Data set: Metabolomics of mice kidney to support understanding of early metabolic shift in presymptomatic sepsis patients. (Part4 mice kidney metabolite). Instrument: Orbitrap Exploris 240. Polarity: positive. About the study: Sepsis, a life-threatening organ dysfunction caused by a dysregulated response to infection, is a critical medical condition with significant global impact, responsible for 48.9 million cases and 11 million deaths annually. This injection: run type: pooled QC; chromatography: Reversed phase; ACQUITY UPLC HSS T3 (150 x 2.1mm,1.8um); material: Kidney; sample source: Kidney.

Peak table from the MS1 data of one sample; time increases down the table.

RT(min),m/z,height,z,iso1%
6.46,613.330,5.2e5,2,60
6.46,657.632,4.9e5,-,-
6.46,794.908,4.8e5,-,-
6.46,202.180,4.7e5,-,-
6.46,609.333,3.7e5,2,72
6.46,686.391,3.5e5,-,-
6.46,198.112,3.5e5,-,-
6.46,683.362,3.2e5,-,-
6.46,645.712,3.0e5,-,-
6.47,687.378,1.2e6,2,59
6.47,536.306,7.0e5,-,-
6.47,458.587,6.8e5,3,85
6.47,750.184,6.2e5,-,-
6.47,583.377,6.1e5,2,64
6.47,749.372,5.8e5,-,-
6.47,678.110,5.8e5,-,-
6.47,316.223,5.5e5,-,-
6.47,805.163,5.5e5,-,-
6.47,744.893,5.3e5,-,-
6.47,334.140,4.8e5,-,-
6.47,749.983,4.6e5,-,-
6.47,664.304,4.1e5,-,-
6.47,937.480,3.5e5,-,-
6.47,618.346,3.5e5,2,49
6.47,526.832,3.3e5,-,-
6.47,786.394,3.0e5,-,-
6.48,567.290,1.7e6,3,107
6.48,588.565,1.2e6,-,-
6.48,371.228,1.0e6,-,-
6.48,588.314,9.8e5,2,96
6.48,86.096,9.1e5,-,-
6.48,346.137,8.2e5,-,-
6.48,587.348,6.9e5,-,-
6.48,474.292,6.0e5,-,-
6.48,508.014,5.7e5,-,-
6.48,850.933,5.0e5,-,-
6.48,696.119,4.9e5,-,-
6.48,359.229,4.2e5,-,-
6.48,766.401,3.3e5,-,-
6.48,597.335,3.1e5,-,-
